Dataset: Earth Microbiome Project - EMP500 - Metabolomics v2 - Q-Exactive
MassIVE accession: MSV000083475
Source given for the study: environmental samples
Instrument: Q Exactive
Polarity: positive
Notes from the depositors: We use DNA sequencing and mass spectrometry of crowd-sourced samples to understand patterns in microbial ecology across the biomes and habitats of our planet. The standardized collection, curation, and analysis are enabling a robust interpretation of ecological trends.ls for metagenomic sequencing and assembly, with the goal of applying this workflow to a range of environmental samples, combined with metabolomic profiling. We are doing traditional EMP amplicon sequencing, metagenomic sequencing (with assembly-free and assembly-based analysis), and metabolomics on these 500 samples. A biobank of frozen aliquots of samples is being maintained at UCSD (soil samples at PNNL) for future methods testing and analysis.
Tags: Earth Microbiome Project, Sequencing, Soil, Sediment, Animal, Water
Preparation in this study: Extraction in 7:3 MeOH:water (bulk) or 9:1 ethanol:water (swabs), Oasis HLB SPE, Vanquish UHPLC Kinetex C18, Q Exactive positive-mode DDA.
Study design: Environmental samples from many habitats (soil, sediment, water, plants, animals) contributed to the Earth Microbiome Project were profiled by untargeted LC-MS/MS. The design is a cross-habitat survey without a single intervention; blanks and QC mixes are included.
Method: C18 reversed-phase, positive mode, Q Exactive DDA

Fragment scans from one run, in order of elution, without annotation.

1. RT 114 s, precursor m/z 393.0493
MAIN PEAKS (over 15%): 243.018; 261.028
OTHER PEAKS (up to 15%): 60.998; 72.989; 183.950; 225.008; 266.035; 294.169; 314.838; 342.111; 393.051

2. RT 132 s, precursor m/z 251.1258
MAIN PEAKS (over 15%): 120.081; 251.125
OTHER PEAKS (up to 15%): 130.876; 178.135; 191.019; 191.071

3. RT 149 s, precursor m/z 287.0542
MAIN PEAKS (over 15%): 287.055
OTHER PEAKS (up to 15%): 50.984; 56.961; 81.034; 104.973; 154.182; 241.049; 241.123; 265.272; 272.032

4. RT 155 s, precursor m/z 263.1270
MAIN PEAKS (over 15%): 217.122; 245.117; 263.126
OTHER PEAKS (up to 15%): 95.085; 117.070; 125.060; 145.065; 151.039; 161.096; 163.076; 175.112; 189.090; 199.111; 201.092; 203.071; 217.086; 245.080; 249.943

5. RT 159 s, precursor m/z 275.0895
MAIN PEAKS (over 15%): 275.090
OTHER PEAKS (up to 15%): 73.020; 133.101; 147.081; 159.081; 201.093; 215.067; 229.086; 229.122; 229.158; 232.283; 247.096

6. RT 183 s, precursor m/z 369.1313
MAIN PEAKS (over 15%): 137.060; 151.039; 369.128
OTHER PEAKS (up to 15%): 351.215; 361.250

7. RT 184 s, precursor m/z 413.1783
MAIN PEAKS (over 15%): 159.042; 171.063; 301.126; 413.178
OTHER PEAKS (up to 15%): 69.898; 135.042; 137.059; 172.939; 199.858; 218.055; 265.105; 283.132; 341.151; 375.320; 383.114

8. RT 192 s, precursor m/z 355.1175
MAIN PEAKS (over 15%): 137.060; 151.039; 187.075; 219.081; 247.075; 265.086; 277.086; 279.101; 297.112; 309.112; 355.113
OTHER PEAKS (up to 15%): 175.075; 249.091; 251.107; 261.091; 271.096; 284.104; 311.127

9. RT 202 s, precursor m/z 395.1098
MAIN PEAKS (over 15%): 395.113
OTHER PEAKS (up to 15%): 109.065; 109.948; 137.060; 139.152; 141.012; 151.039; 153.935; 175.074; 210.992; 351.121; 372.227; 377.102; 377.154; 377.196; 381.427

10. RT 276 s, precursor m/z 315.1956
MAIN PEAKS (over 15%): 186.099; 195.117; 211.148; 251.180; 269.190; 297.185; 315.192
OTHER PEAKS (up to 15%): 59.050; 109.101; 155.086; 157.101; 159.081; 160.084; 161.085; 185.096; 187.101; 209.133; 213.129

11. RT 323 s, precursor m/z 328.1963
MAIN PEAKS (over 15%): 159.080; 160.084; 186.099; 240.110; 282.157; 284.173; 300.167; 328.199
OTHER PEAKS (up to 15%): 185.096; 211.111; 212.115; 239.104; 241.120; 242.126; 253.154; 268.178; 281.154; 299.164

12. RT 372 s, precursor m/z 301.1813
MAIN PEAKS (over 15%): 187.112; 255.211
OTHER PEAKS (up to 15%): 95.085; 109.101; 121.101; 133.101; 135.117; 145.101; 147.117; 159.081; 159.117; 171.080; 173.096; 199.111; 199.148; 201.127; 213.127; 283.205

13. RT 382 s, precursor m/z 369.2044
MAIN PEAKS (over 15%): 225.127; 267.174; 295.169; 369.204
OTHER PEAKS (up to 15%): 81.070; 155.085; 183.080; 183.117; 197.096; 197.132; 207.117; 211.111; 213.127; 224.119; 253.122; 253.158; 351.193

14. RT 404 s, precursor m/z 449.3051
MAIN PEAKS (over 15%): 93.070; 95.085; 107.086; 109.101; 133.101; 135.117; 137.060; 147.080; 149.096; 155.085; 173.133; 187.112; 211.148; 251.179; 269.190; 297.185; 403.301; 449.301

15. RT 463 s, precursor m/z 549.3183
MAIN PEAKS (over 15%): 95.085; 549.315
OTHER PEAKS (up to 15%): 67.055; 81.070; 83.085; 93.070; 107.085; 109.007; 109.101; 127.091; 135.117; 159.118; 171.117; 173.132; 187.111; 332.352; 387.214; 522.850

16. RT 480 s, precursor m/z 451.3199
MAIN PEAKS (over 15%): 81.070; 93.070; 95.085; 107.086; 109.101; 133.101; 135.117; 147.117; 173.132; 185.133; 253.195; 271.205; 405.314; 433.310; 451.326
OTHER PEAKS (up to 15%): 121.101; 159.117; 187.111

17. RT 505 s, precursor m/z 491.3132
MAIN PEAKS (over 15%): 339.193; 491.309
OTHER PEAKS (up to 15%): 107.086; 323.197; 341.208; 355.190; 385.729; 466.800

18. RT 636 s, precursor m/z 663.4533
MAIN PEAKS (over 15%): 57.070; 327.078; 383.141; 439.204; 495.267; 551.327
OTHER PEAKS (up to 15%): 152.092; 204.203; 607.395

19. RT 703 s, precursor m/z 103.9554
MAIN PEAKS (over 15%): 62.929

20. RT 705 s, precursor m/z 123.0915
MAIN PEAKS (over 15%): 123.092
OTHER PEAKS (up to 15%): 82.065

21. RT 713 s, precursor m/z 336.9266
MAIN PEAKS (over 15%): 64.978; 200.952

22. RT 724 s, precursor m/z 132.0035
MAIN PEAKS (over 15%): 62.929; 72.937; 88.004; 90.903; 90.948; 97.009; 99.003; 108.958; 113.964; 121.966; 122.019
OTHER PEAKS (up to 15%): 73.029; 89.002; 98.007; 103.955; 108.914; 115.964; 126.924

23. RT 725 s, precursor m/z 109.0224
MAIN PEAKS (over 15%): 67.935; 86.006
OTHER PEAKS (up to 15%): 51.941; 68.943; 72.937; 77.001; 85.945; 90.948; 95.012; 103.956
